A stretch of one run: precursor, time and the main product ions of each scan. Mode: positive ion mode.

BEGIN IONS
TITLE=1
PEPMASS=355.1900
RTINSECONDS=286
153.127 2
241.913 2
247.173 2
261.184 2
261.220 3
273.182 2
279.195 2
302.199 2
313.175 2
325.181 18
326.188 5
353.260 2
353.302 5
355.191 100
END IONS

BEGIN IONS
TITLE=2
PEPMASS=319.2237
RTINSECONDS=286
95.047 9
105.068 9
116.042 11
129.066 9
164.109 8
185.134 10
203.992 9
211.152 8
219.177 10
262.262 8
283.198 13
317.141 9
317.216 25
319.224 100
END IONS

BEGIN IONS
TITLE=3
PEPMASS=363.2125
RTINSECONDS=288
110.109 7
137.059 6
143.086 6
163.117 8
187.130 6
231.097 6
247.007 6
272.934 6
299.196 6
327.219 7
341.141 6
343.241 6
361.237 26
363.214 100
END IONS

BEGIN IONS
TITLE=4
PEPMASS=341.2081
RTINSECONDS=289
121.063 7
137.096 4
161.099 4
181.130 5
204.194 5
243.199 4
277.180 24
281.152 4
284.207 4
323.200 20
339.174 5
339.199 7
339.250 8
341.207 100
END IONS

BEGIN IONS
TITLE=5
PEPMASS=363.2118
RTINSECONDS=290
131.086 4
149.092 5
197.129 4
262.149 5
283.148 4
296.164 4
299.131 4
320.226 4
324.693 7
339.032 4
340.136 5
357.128 6
361.234 11
363.211 100
END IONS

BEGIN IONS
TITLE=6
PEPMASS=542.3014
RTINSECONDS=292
165.120 25
223.130 72
254.136 31
344.193 100
345.204 50
372.197 35
381.695 24
407.259 25
416.226 31
455.302 25
480.985 29
499.300 35
514.325 30
517.814 27
END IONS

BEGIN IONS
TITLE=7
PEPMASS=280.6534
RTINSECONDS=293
95.087 22
107.050 20
107.091 22
109.102 26
121.064 100
121.100 20
193.104 20
205.088 22
239.104 22
239.979 24
240.102 47
271.758 30
272.093 31
272.152 22
END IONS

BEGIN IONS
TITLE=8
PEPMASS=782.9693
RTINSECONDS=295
164.108 15
440.236 25
440.742 11
523.316 38
523.818 31
524.325 11
524.816 9
530.799 13
531.303 100
531.804 77
532.307 48
532.806 23
533.303 10
558.263 26
END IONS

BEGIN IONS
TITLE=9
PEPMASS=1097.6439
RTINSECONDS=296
487.312 2
523.311 2
526.325 100
527.325 33
528.327 6
529.344 2
542.296 2
548.304 3
588.295 3
589.294 4
594.240 2
594.311 17
595.312 7
1051.636 3
END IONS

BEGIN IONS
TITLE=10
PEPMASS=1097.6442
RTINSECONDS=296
526.324 100
527.328 34
528.331 8
529.338 2
543.293 4
548.305 8
560.297 2
588.295 3
589.300 2
592.280 4
594.313 20
595.316 6
1051.642 3
1052.657 2
END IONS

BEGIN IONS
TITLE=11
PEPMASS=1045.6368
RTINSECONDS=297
523.320 3
526.324 100
527.326 28
528.332 7
530.801 3
531.302 6
531.804 5
539.356 2
542.300 98
543.304 35
544.302 17
545.306 4
548.299 3
558.251 3
END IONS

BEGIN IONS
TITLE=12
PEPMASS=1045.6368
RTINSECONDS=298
344.194 2
523.311 2
526.325 87
527.327 27
528.327 5
531.303 5
531.809 3
540.351 1
542.301 100
543.303 28
544.298 8
545.298 3
546.299 2
548.303 2
END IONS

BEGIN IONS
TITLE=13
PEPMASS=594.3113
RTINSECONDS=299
164.108 12
251.068 6
267.148 6
293.141 6
337.177 6
348.247 6
390.678 6
458.252 8
487.314 15
488.334 7
526.323 100
527.326 65
528.326 14
548.301 16
END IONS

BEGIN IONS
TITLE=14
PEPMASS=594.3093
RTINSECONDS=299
164.108 11
265.115 5
283.007 5
288.058 5
289.157 5
338.244 5
374.239 15
374.281 6
487.325 12
526.325 100
527.326 48
528.331 34
548.307 11
550.321 9
END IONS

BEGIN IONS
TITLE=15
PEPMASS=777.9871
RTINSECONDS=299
164.107 2
341.183 2
432.252 3
432.754 2
523.317 100
523.818 82
524.320 24
524.820 9
525.315 6
525.812 2
526.320 3
531.302 4
531.800 2
558.259 3
END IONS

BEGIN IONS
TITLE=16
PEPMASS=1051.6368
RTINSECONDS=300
361.160 7
526.322 68
527.325 100
528.329 37
531.298 13
531.911 7
542.300 32
543.303 37
544.305 27
545.311 17
547.289 9
547.778 12
548.306 81
549.311 20
END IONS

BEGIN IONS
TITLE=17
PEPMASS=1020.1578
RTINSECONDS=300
164.107 6
346.237 14
374.232 100
375.235 15
487.317 46
488.318 12
504.343 48
505.344 12
515.327 12
515.828 7
516.323 6
521.367 10
523.316 54
523.819 13
END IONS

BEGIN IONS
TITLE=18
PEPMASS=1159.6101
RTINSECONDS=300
479.113 10
526.325 100
527.327 23
528.330 11
564.269 20
588.311 11
589.288 10
610.272 52
611.282 15
653.242 12
656.275 45
657.289 14
658.292 10
660.275 9
END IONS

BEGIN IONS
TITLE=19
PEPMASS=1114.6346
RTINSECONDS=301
197.140 5
523.312 9
526.325 100
527.121 5
527.329 37
542.321 9
548.306 5
594.312 7
595.324 7
605.795 5
606.283 6
607.287 5
609.798 8
611.299 12
END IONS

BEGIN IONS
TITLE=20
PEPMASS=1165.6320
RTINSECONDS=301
341.183 7
446.745 7
526.324 100
527.328 46
528.329 9
529.331 10
531.307 7
548.308 10
616.286 9
660.263 9
662.287 7
663.259 8
664.309 9
665.248 7
END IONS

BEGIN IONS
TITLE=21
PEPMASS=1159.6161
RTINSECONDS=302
260.328 11
379.183 13
523.814 19
526.324 100
527.329 31
542.294 22
548.308 11
564.276 23
588.283 12
610.271 33
611.291 16
656.277 55
659.394 11
661.317 11
END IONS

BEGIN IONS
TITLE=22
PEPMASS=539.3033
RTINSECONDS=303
164.106 12
222.119 6
223.129 10
232.098 10
280.129 5
344.193 100
345.200 11
362.229 6
372.189 23
390.227 6
410.196 4
444.246 5
510.488 4
539.308 9
END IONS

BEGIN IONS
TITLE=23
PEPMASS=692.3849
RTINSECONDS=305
105.072 5
112.137 6
131.091 6
243.038 4
306.167 5
313.236 6
318.241 28
372.224 6
398.266 100
399.269 20
400.267 6
526.287 14
527.283 8
692.387 35
END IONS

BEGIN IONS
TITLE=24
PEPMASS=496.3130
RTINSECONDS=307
177.129 8
283.145 8
319.180 7
324.224 7
354.179 7
356.191 8
358.963 7
368.247 7
373.212 7
381.250 9
388.196 8
439.319 7
481.308 7
496.313 100
END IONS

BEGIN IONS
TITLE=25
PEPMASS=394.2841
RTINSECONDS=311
130.066 13
132.079 11
149.025 12
159.089 57
163.147 19
194.098 12
267.152 15
315.192 23
316.196 15
317.174 12
318.232 13
351.161 12
365.261 100
375.248 28
END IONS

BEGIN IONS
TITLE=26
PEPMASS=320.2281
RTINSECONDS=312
105.074 13
119.083 11
137.024 10
150.103 10
190.173 10
199.065 14
213.097 13
215.022 10
242.282 13
277.162 11
301.213 87
302.217 13
318.239 74
320.228 100
END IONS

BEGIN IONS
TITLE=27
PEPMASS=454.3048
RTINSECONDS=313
201.101 26
298.156 24
307.214 23
311.214 23
316.167 56
317.161 30
354.257 29
408.301 100
409.304 31
418.286 33
436.293 75
437.302 36
452.290 41
454.304 55
END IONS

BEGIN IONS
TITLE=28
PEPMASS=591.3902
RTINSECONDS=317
206.115 83
281.146 14
293.209 14
295.160 25
296.157 9
313.167 18
317.179 9
318.233 11
319.223 42
320.223 10
336.250 100
337.253 22
573.380 32
574.386 11
END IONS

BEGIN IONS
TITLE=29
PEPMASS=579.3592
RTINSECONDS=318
279.193 76
280.196 66
281.198 11
301.173 68
301.210 9
302.178 16
319.223 89
320.226 100
321.133 25
321.231 19
325.173 8
558.411 9
562.338 8
579.363 27
END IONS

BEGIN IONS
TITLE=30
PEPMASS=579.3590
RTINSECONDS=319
279.194 84
280.198 44
301.175 100
302.180 20
319.225 79
320.139 13
320.228 93
321.130 40
321.233 17
324.203 15
559.408 15
562.328 17
577.330 12
579.361 69
END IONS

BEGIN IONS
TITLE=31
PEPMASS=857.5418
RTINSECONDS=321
301.117 3
301.175 100
302.179 15
342.208 2
343.100 3
545.353 2
557.375 4
573.355 3
579.361 12
580.369 5
599.309 2
601.282 2
601.366 2
857.544 29
END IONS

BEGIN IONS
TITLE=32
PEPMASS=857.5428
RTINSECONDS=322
295.159 2
301.080 2
301.175 100
302.178 19
303.178 3
319.149 2
341.204 3
545.362 2
557.369 3
558.382 3
579.354 9
580.357 2
601.310 2
857.545 22
END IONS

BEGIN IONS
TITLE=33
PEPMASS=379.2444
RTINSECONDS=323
112.938 9
152.055 7
156.139 7
159.072 7
167.060 8
188.076 7
189.128 7
242.198 8
295.162 14
333.227 8
344.259 9
345.254 7
377.210 12
379.242 100
END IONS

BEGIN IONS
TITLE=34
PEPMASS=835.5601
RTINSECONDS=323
301.127 1
301.176 100
302.178 18
303.180 2
579.360 70
580.364 24
581.365 4
END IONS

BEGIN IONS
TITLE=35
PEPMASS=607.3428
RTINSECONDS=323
279.101 11
279.192 30
280.195 9
351.290 17
353.153 8
395.202 25
396.205 16
457.203 8
545.344 57
546.344 36
551.362 10
589.356 20
591.357 7
607.344 100
END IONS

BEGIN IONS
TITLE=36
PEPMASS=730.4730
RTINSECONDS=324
189.013 5
279.193 92
279.228 9
280.197 34
300.198 5
301.183 7
331.196 5
334.169 5
385.208 6
456.256 5
474.272 100
475.277 31
476.285 33
477.288 11
END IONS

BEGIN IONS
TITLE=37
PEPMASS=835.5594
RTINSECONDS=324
301.176 100
301.296 1
302.178 16
303.178 2
337.162 1
574.345 2
575.359 2
576.358 1
577.333 2
578.162 1
578.818 1
579.359 57
580.365 19
581.362 5
END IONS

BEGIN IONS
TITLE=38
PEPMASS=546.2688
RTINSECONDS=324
121.065 9
263.130 58
264.141 8
279.192 57
280.193 10
281.141 8
284.150 10
293.205 9
295.158 43
299.161 8
313.173 17
344.197 13
543.299 9
546.267 100
END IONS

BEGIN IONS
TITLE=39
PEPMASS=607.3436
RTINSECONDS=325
181.122 4
225.116 5
279.196 12
351.287 8
395.203 33
396.208 5
413.213 7
545.344 61
546.347 23
547.347 5
551.358 6
563.355 10
589.349 7
607.345 100
END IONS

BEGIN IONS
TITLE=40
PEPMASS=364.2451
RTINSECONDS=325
145.105 6
162.090 6
177.062 4
197.135 5
214.068 5
235.126 5
245.202 5
259.988 5
280.192 4
290.184 4
325.182 4
329.239 7
362.312 7
364.246 100
END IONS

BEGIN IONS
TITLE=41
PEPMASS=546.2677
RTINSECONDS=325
121.068 12
136.040 7
223.122 10
229.126 10
237.077 7
263.129 9
279.193 26
281.146 11
289.120 9
291.192 14
295.156 19
402.210 8
543.243 7
546.269 100
END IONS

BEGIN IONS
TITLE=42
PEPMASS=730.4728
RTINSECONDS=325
191.104 12
279.192 100
280.193 40
297.117 9
301.174 11
429.268 9
432.363 9
474.275 92
475.276 38
476.281 10
492.283 10
595.290 9
674.997 9
728.391 12
END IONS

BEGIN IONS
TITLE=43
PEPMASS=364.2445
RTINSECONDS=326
137.031 3
145.064 4
185.140 3
212.171 3
219.109 3
235.119 3
266.248 3
279.189 5
303.127 3
329.244 3
333.107 3
339.171 3
362.234 8
364.246 100
END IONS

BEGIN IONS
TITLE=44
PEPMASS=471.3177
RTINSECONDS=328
159.115 10
164.106 22
316.224 21
334.167 9
344.221 19
348.757 7
372.249 28
373.249 10
374.250 12
391.005 7
410.176 7
454.282 7
469.284 10
471.319 100
END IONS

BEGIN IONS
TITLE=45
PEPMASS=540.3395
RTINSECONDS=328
166.106 6
177.099 6
187.048 5
242.055 5
265.135 7
322.259 6
327.983 5
358.209 6
374.142 5
390.234 5
454.927 9
510.336 13
510.827 6
540.340 100
END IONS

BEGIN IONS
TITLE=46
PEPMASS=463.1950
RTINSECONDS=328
72.993 15
138.090 18
151.063 12
156.136 12
166.087 17
169.108 12
269.107 13
292.198 21
294.137 20
324.240 12
366.186 12
427.219 18
460.277 12
463.197 100
END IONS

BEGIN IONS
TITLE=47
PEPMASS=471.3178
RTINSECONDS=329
135.051 2
164.107 6
201.099 3
316.226 8
324.073 2
334.181 3
344.224 20
345.221 2
371.263 3
372.252 15
373.255 6
457.303 2
469.381 2
471.319 100
END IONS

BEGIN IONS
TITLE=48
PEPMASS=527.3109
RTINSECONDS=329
166.065 5
223.128 8
253.173 4
270.179 4
327.158 6
343.162 21
366.184 4
396.219 9
398.224 6
414.224 12
415.231 5
497.232 4
525.286 5
527.313 100
END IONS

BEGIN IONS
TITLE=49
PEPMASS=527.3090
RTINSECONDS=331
121.024 3
197.129 4
221.088 7
222.097 14
223.130 9
241.131 3
343.161 13
344.167 7
393.674 4
396.214 11
396.288 4
414.222 9
525.289 4
527.307 100
END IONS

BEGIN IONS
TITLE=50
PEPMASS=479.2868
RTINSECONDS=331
174.088 5
222.110 5
289.191 8
327.176 5
341.178 5
342.182 5
343.199 7
365.202 5
368.176 5
372.723 5
389.161 4
415.286 5
476.312 5
479.287 100
END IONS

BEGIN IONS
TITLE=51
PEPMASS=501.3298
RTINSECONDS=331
132.086 11
133.087 8
164.107 100
190.086 7
205.105 8
300.178 11
346.238 8
366.222 11
374.231 46
375.236 18
376.248 15
487.317 9
499.316 9
501.328 21
END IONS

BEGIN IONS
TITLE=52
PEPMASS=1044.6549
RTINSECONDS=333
260.110 4
288.194 4
496.303 4
525.293 9
526.320 16
527.310 35
528.311 11
529.326 5
540.035 4
540.339 100
541.343 41
542.345 11
543.348 7
605.829 4
END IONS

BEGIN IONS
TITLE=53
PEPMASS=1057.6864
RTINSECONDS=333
165.118 2
167.082 2
390.234 2
407.279 2
447.213 2
537.323 2
540.341 100
541.342 44
541.900 2
542.348 11
543.285 2
556.302 3
768.341 2
805.861 2
END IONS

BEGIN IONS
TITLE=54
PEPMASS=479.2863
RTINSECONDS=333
127.088 7
168.098 7
170.111 8
182.095 7
236.144 6
273.144 8
296.103 6
324.163 8
341.184 10
344.193 7
359.193 11
447.331 7
476.217 7
479.290 100
END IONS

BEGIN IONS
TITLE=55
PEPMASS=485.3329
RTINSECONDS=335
164.105 6
228.043 5
295.220 5
372.250 57
373.255 21
374.220 5
374.252 8
396.233 5
446.767 6
482.300 6
483.233 5
483.288 6
483.800 5
485.336 100
END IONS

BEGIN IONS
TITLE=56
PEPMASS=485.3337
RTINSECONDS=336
46.938 1
161.094 1
237.016 1
301.069 1
339.201 1
346.234 1
372.251 27
373.255 7
374.256 2
375.284 1
447.072 1
457.146 1
483.302 1
485.335 100
END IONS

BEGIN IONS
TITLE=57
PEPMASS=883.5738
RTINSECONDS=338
372.250 13
373.252 3
374.251 1
421.231 1
485.335 100
486.338 29
487.279 1
487.344 7
488.344 1
END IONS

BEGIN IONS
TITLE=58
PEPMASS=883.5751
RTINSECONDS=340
372.250 13
373.255 3
421.233 2
485.335 100
485.431 1
486.337 28
487.278 1
487.339 4
488.345 1
END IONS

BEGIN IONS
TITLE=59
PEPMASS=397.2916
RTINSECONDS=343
113.019 5
211.129 5
225.143 5
254.182 6
255.188 6
283.188 10
295.187 39
296.194 10
317.208 9
321.242 27
323.219 9
379.286 10
380.286 6
397.292 100
END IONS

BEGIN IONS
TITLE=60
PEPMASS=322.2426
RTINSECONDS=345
167.915 8
183.138 8
189.169 8
202.990 8
211.048 9
224.143 10
262.149 8
263.238 8
281.249 9
288.163 9
305.217 9
319.239 9
320.254 48
322.245 100
END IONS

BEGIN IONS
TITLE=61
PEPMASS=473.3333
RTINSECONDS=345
241.134 7
256.152 7
274.956 8
309.204 9
319.251 8
350.186 7
360.250 19
361.253 7
363.236 7
401.173 7
415.216 13
426.240 7
442.308 9
473.336 100
END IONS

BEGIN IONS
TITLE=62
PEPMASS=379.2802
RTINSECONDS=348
130.069 7
135.127 8
189.123 8
225.118 7
269.113 11
279.233 7
283.212 9
330.243 9
339.188 13
360.287 10
361.294 8
376.328 9
377.232 12
379.278 100
END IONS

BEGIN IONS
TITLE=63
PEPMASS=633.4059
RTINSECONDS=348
157.100 9
225.955 10
283.108 10
317.202 12
333.175 25
335.213 11
339.191 100
340.194 15
343.220 24
352.186 9
485.245 13
614.401 10
631.317 9
631.424 11
END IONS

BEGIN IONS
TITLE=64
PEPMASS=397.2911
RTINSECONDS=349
226.161 9
279.217 6
295.191 19
299.159 7
317.208 100
317.259 7
318.211 31
321.238 19
339.186 8
365.285 7
379.282 7
394.325 13
395.334 7
397.293 44
END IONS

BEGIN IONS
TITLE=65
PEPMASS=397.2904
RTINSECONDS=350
98.057 8
113.021 10
183.104 15
226.152 13
243.151 11
295.181 11
317.209 61
318.214 25
321.239 15
364.286 11
379.280 25
394.331 44
395.331 29
397.292 100
END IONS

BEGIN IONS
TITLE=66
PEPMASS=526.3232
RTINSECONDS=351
152.952 9
164.068 7
197.026 8
230.988 8
289.171 7
325.243 8
379.168 7
397.708 8
415.210 7
437.735 7
463.286 8
496.210 8
497.262 8
526.324 100
END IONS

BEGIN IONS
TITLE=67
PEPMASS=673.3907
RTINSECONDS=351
91.054 10
109.100 16
162.094 10
163.116 12
235.148 10
306.158 11
336.158 11
337.182 11
438.211 10
445.245 10
560.306 20
629.405 10
671.212 10
673.393 100
END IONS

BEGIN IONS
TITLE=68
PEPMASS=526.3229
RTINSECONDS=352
189.882 8
231.146 7
240.059 7
274.139 8
390.232 10
391.230 8
398.225 8
401.261 7
414.237 7
493.253 7
505.242 7
507.266 7
510.004 8
526.324 100
END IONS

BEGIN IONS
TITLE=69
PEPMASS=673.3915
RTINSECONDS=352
151.009 7
197.118 8
212.096 8
336.238 8
339.146 8
343.230 8
351.215 8
398.288 8
445.260 14
535.296 10
559.323 8
560.317 10
561.314 8
673.393 100
END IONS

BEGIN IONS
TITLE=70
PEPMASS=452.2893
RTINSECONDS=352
214.104 6
227.120 14
228.128 6
229.135 11
241.132 6
283.176 7
323.208 5
365.259 57
366.261 24
367.267 9
424.296 100
425.300 34
426.308 8
452.289 6
END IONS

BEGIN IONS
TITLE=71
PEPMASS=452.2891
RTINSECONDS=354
200.970 14
227.116 8
228.123 8
253.129 7
255.149 8
309.197 9
351.241 7
353.227 7
365.258 63
366.263 23
422.169 12
424.296 100
425.299 33
426.300 8
END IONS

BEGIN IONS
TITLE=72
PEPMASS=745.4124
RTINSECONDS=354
268.093 15
286.110 9
295.220 12
414.715 8
429.216 8
495.218 7
521.269 10
618.322 26
632.330 20
633.324 18
636.246 8
698.408 8
743.386 9
745.419 100
END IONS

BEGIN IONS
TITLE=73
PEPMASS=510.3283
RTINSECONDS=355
121.098 10
129.059 9
227.163 10
228.130 10
238.134 10
257.172 10
310.213 9
317.210 11
340.261 9
349.229 9
370.214 16
396.227 12
448.241 9
510.329 100
END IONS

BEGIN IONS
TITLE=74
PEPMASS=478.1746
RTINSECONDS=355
178.158 9
197.057 9
224.054 8
225.160 10
231.127 11
256.079 9
293.151 9
305.213 9
392.254 8
407.275 8
410.192 9
475.293 9
476.176 96
478.174 100
END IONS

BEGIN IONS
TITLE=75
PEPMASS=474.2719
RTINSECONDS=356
125.095 73
164.106 68
230.091 71
267.139 76
306.208 71
313.161 82
344.027 71
346.231 91
361.225 70
370.242 70
391.163 79
442.792 80
472.284 70
474.274 100
END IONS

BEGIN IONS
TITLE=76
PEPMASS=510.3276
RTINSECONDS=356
241.134 4
253.109 3
254.158 4
271.134 3
278.137 3
310.202 4
311.177 3
317.231 3
346.263 3
374.241 3
396.744 3
478.302 5
507.811 5
510.329 100
END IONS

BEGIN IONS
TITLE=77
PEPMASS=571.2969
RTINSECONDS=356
129.075 4
136.037 7
207.026 4
260.053 7
301.078 4
315.094 20
349.672 5
395.204 4
414.262 26
415.264 7
459.254 7
539.283 4
569.314 6
571.301 100
END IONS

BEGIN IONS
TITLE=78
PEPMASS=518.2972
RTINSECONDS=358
164.101 10
214.165 9
236.159 10
271.142 11
294.159 11
357.276 10
385.234 10
411.257 10
442.233 10
443.243 12
501.292 11
503.745 11
516.312 10
518.299 100
END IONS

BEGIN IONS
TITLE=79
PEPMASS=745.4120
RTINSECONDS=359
249.114 2
274.138 3
286.101 3
369.215 4
370.209 3
535.268 3
536.276 4
597.361 2
618.311 7
619.321 4
632.331 20
633.328 15
634.335 4
745.414 100
END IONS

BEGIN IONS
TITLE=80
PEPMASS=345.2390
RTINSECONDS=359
98.083 8
117.091 6
147.078 6
164.104 9
196.122 7
243.103 6
285.229 7
308.823 6
315.167 7
327.230 13
328.238 7
343.218 9
343.267 12
345.239 100
END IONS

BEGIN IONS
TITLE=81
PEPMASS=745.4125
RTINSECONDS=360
191.143 4
274.146 4
369.214 4
404.256 3
412.170 3
524.241 4
529.294 3
535.284 6
618.313 17
619.315 8
632.329 28
633.331 12
743.362 4
745.415 100
END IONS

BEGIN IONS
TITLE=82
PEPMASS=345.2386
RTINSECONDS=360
105.072 8
164.105 13
165.113 9
170.096 8
199.026 10
268.278 8
286.312 8
305.026 8
319.241 12
327.227 24
329.245 9
343.223 20
343.265 13
345.241 100
END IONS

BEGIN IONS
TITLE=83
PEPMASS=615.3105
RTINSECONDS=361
147.085 8
190.181 8
233.180 8
281.043 8
300.096 8
318.214 12
383.221 12
464.248 10
535.107 8
565.275 9
597.299 35
598.302 18
613.342 20
615.314 100
END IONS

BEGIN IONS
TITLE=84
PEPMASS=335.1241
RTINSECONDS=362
163.114 8
169.196 8
182.090 8
190.085 10
206.911 8
207.171 8
227.064 9
235.099 12
240.112 9
269.182 9
276.209 9
291.119 15
307.129 14
335.126 100
END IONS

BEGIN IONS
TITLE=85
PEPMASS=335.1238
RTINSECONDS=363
128.147 5
199.155 5
233.077 6
258.275 8
278.171 5
291.085 5
291.123 6
302.241 9
303.250 7
316.151 5
325.121 6
333.184 10
333.245 5
335.125 100
END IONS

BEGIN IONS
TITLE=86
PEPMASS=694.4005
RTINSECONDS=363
229.102 5
248.123 5
308.185 9
309.185 7
371.150 5
488.905 5
526.289 19
527.292 10
528.303 7
613.230 5
648.246 5
659.707 5
666.398 5
694.404 100
END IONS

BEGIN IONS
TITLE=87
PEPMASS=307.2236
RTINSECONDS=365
119.084 4
121.100 6
123.084 5
125.064 4
149.132 6
163.111 6
163.147 4
183.117 4
261.230 4
287.250 4
305.155 14
305.210 7
305.248 21
307.224 100
END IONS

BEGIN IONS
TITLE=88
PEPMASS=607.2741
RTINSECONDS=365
137.057 11
166.085 11
202.043 10
234.113 9
248.092 35
262.108 20
307.228 22
308.242 9
325.233 12
397.139 19
433.113 47
434.115 18
435.111 27
607.274 100
END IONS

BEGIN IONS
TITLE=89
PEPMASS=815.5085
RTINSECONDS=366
131.051 9
210.127 7
271.125 6
273.115 7
373.196 8
388.020 6
430.920 9
573.110 6
746.422 17
747.401 7
748.396 7
811.436 6
812.578 6
815.512 100
END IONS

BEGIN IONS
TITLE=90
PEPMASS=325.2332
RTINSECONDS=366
136.036 9
186.143 10
217.152 10
255.159 10
273.148 9
281.176 10
283.808 9
285.280 8
286.264 8
288.194 8
304.218 9
305.224 8
323.189 19
325.234 100
END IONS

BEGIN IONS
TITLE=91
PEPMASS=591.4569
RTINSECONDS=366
135.042 2
136.040 2
166.086 2
221.102 2
248.091 4
260.130 2
307.224 100
308.036 2
308.228 29
308.271 2
309.237 2
588.349 2
589.263 16
589.342 3
END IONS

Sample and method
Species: Cyanobacteria
Mass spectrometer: maXis
Preparation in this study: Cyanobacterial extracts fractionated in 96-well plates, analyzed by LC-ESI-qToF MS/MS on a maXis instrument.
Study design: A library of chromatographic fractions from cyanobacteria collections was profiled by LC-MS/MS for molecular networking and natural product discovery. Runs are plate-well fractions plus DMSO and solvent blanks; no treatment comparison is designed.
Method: LC-ESI-qToF MS/MS, maXis
Study: Cyanobacteria
